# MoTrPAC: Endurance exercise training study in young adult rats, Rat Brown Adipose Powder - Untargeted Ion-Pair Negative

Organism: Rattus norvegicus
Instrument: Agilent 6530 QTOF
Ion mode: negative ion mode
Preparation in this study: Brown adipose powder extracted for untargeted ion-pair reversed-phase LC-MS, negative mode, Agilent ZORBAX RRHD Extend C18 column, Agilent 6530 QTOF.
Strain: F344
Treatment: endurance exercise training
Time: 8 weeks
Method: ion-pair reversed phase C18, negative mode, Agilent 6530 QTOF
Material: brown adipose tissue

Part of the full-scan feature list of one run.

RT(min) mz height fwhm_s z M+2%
5.07 480.986 3.0e3 30 - -
5.11 412.934 3.1e3 30 - -
5.11 517.141 2.7e3 7 - -
5.14 449.918 2.5e3 46 - -
5.16 447.063 6.6e3 8 1 -
5.16 236.972 6.1e3 53 - -
5.16 525.005 5.4e3 7 1 29
5.16 316.979 4.4e3 46 - -
5.16 463.025 3.7e3 8 1 -
5.16 480.990 3.0e3 13 - -
5.16 274.104 2.4e3 6 - -
5.17 491.964 2.7e3 36 - -
5.19 267.935 6.8e3 79 1 -
5.19 498.984 2.5e3 46 - -
5.21 340.995 2.9e3 42 - -
5.21 492.943 2.5e3 27 - -
5.22 299.006 6.5e3 43 - -
5.22 447.922 5.6e3 51 - -
5.22 504.934 3.1e3 54 - -
5.24 189.957 5.9e3 84 - -
5.24 374.993 4.0e3 64 - -
5.24 511.951 3.4e3 46 - -
5.24 605.909 2.7e3 42 - -
5.26 529.925 4.7e3 49 - -
5.26 435.965 3.5e3 27 - -
5.26 331.981 2.7e3 45 - -
5.27 130.945 7.1e3 52 - -
5.27 462.927 2.7e3 25 - -
5.29 679.195 1.2e4 7 1 -
5.29 455.995 2.8e3 49 - -
5.29 289.883 2.8e3 79 - -
5.32 249.978 1.1e4 82 - -
5.32 415.063 3.6e3 5 - -
5.34 467.036 9.7e3 8 1 -
5.34 779.120 6.0e3 5 1 -
5.34 543.021 5.9e3 9 1 -
5.34 557.986 5.1e3 8 1 -
5.34 432.984 4.6e3 4 - -
5.34 579.971 2.7e3 10 - -
5.36 544.979 1.0e4 8 1 16
5.36 365.919 9.2e3 59 - -
5.36 891.113 8.2e3 7 1 -
5.36 913.095 3.4e3 5 - -
5.36 681.206 3.2e3 7 - -
5.36 462.924 2.7e3 16 - -
5.36 560.994 2.6e3 9 - -
5.36 566.961 2.4e3 10 - -
5.39 687.072 6.1e3 4 - -
5.39 340.937 4.3e3 5 - -
5.39 709.053 2.6e3 4 - -
5.39 634.002 2.3e3 5 - -
5.41 241.012 1.1e4 5 - -
5.41 293.018 4.3e3 6 - -
5.41 483.031 4.0e3 4 - -
5.41 195.051 3.5e3 6 - -
5.41 375.020 3.3e3 8 - -
5.41 429.954 3.0e3 7 - -
5.41 399.030 2.8e3 4 - -
5.41 323.015 2.3e3 4 - -
5.42 247.964 4.1e3 9 1 -
5.42 293.016 3.8e3 13 - -
5.42 293.046 3.7e3 6 - -
5.42 369.034 2.6e3 5 - -
5.44 445.906 2.3e3 8 - -
5.47 841.247 7.3e3 11 1 34
5.47 412.956 2.9e3 5 - -
5.49 461.987 5.6e3 6 - -
5.49 1115.291 3.6e3 6 1 46
5.49 541.117 3.1e3 4 - -
5.49 410.954 2.4e3 7 - -
5.49 667.035 2.3e3 5 - -
5.51 445.992 1.3e4 6 - -
5.51 388.979 1.2e4 6 1 48
5.51 874.040 8.2e3 4 1 -
5.51 385.971 7.6e3 6 - -
5.51 102.976 7.4e3 8 - -
5.51 371.007 7.4e3 7 - -
5.51 403.981 6.8e3 6 - -
5.51 645.052 6.8e3 6 - -
5.51 859.078 6.2e3 4 1 -
5.51 865.092 5.7e3 4 - -
5.51 1133.121 5.1e3 4 - -
5.51 603.003 5.1e3 5 - -
5.51 1139.136 5.0e3 4 1 -
5.51 467.974 4.7e3 7 1 -
5.51 370.968 4.1e3 6 - -
5.51 433.177 4.1e3 6 - -
5.51 668.990 4.1e3 5 1 -
5.51 1155.102 4.1e3 4 - -
5.51 621.976 4.0e3 6 1 -
5.51 386.979 4.0e3 7 - -
5.51 1170.065 3.6e3 4 1 -
5.51 453.010 3.6e3 7 - -
5.51 263.994 3.6e3 46 - -
5.51 651.069 3.2e3 6 - -
5.51 405.977 3.1e3 4 - -
5.51 391.166 2.7e3 7 - -
5.51 896.022 2.6e3 5 1 -
5.51 877.048 2.6e3 4 - -
5.52 362.292 3.0e3 6 - -
5.52 747.049 2.6e3 4 - -
5.54 560.176 3.3e3 5 - -
5.57 159.940 2.7e3 10 - -
5.59 392.967 2.4e3 12 - -
5.59 239.035 2.3e3 5 - -
5.61 422.932 3.9e3 58 - -
5.62 251.975 5.1e3 63 - -
5.64 374.991 3.6e3 9 - -
5.64 357.986 3.2e3 6 - -
5.64 546.035 2.5e3 5 - -
5.64 557.991 2.4e3 8 - -
5.66 475.010 9.5e3 5 1 -
5.66 349.012 7.8e3 5 - -
5.66 312.095 6.6e3 5 - -
5.66 481.955 6.1e3 5 1 -
5.66 464.034 5.8e3 4 - -
5.66 434.993 5.4e3 5 - -
5.66 554.984 5.1e3 6 - -
5.66 557.013 5.0e3 5 - -
5.66 124.008 4.9e3 7 - -
5.66 481.031 4.7e3 5 - -
5.66 424.079 4.6e3 5 - -
5.66 762.058 4.3e3 5 - -
5.66 552.984 4.2e3 5 - -
5.66 437.048 4.1e3 5 - -
5.66 744.087 3.9e3 4 - -
5.66 671.109 3.7e3 5 - -
5.66 563.034 3.7e3 5 - -
5.66 479.955 3.6e3 6 - -
5.66 555.989 3.3e3 7 - -
5.66 510.974 3.1e3 6 - -
5.66 414.997 3.0e3 6 - -
5.66 760.059 2.7e3 4 - -
5.66 425.027 2.7e3 4 - -
5.66 107.037 2.5e3 5 - -
5.67 141.017 1.1e4 8 - -
5.67 130.945 1.0e4 14 1 -
5.67 521.046 9.7e3 6 1 -
5.67 366.014 8.4e3 5 1 -
5.67 668.101 7.9e3 4 - -
5.67 397.033 6.6e3 5 - -
5.67 135.030 5.1e3 13 - -
5.67 597.031 4.9e3 5 - -
5.67 115.921 4.3e3 14 - -
5.67 462.034 3.8e3 5 - -
5.67 359.014 3.6e3 5 - -
5.67 686.023 3.2e3 4 - -
5.67 584.102 3.2e3 4 - -
5.69 493.018 1.2e4 5 1 -
5.69 132.924 8.9e3 10 - -
5.69 496.025 7.4e3 5 1 -
5.69 100.934 4.6e3 11 - -
5.69 669.018 3.5e3 5 - -
5.69 525.045 3.4e3 5 1 -
5.69 521.963 2.7e3 10 1 -
5.72 129.020 1.3e4 10 - -
5.72 399.939 4.2e3 7 - -
5.72 369.009 3.2e3 6 - -
5.72 145.015 2.8e3 8 - -
5.72 286.951 2.7e3 6 - -
5.72 270.978 2.7e3 6 - -
5.72 593.946 2.4e3 6 - -
5.72 499.956 2.3e3 7 - -
5.74 112.989 9.6e3 6 - -
5.74 417.949 8.6e3 6 - -
5.74 449.975 7.3e3 6 - -
5.74 303.953 7.2e3 10 1 16
5.74 99.010 6.5e3 7 - -
5.74 363.975 6.4e3 8 1 -
5.74 232.976 5.4e3 16 - -
5.74 57.036 3.9e3 14 - -
5.74 111.009 3.9e3 7 - -
5.74 317.969 3.9e3 7 - -
5.74 175.024 3.7e3 7 - -
5.74 342.924 3.3e3 4 - -
5.74 288.952 2.7e3 8 - -
5.74 202.929 2.5e3 7 - -
5.76 445.977 3.4e3 6 - -
5.76 331.000 3.2e3 7 - -
5.76 365.037 3.0e3 4 - -
5.79 471.107 2.6e3 7 - -
5.81 209.031 1.0e4 8 1 -
5.82 489.983 3.5e3 4 - -
5.82 500.126 2.9e3 5 - -
5.84 491.095 1.1e4 4 - -
5.84 344.970 1.0e4 4 - -
5.84 308.100 8.3e3 7 1 -
5.84 102.977 7.9e3 6 - -
5.84 437.071 5.3e3 5 - -
5.84 185.014 5.2e3 4 - -
5.84 591.179 4.1e3 5 1 -
5.84 554.151 4.0e3 4 - -
5.84 455.082 3.2e3 4 - -
5.84 327.049 3.1e3 4 - -
5.84 362.293 3.1e3 4 - -
5.86 419.965 7.6e3 4 - -
5.86 103.005 5.2e3 5 - -
5.86 242.035 4.9e3 5 - -
5.86 383.048 4.7e3 9 - -
5.86 401.058 4.2e3 8 - -
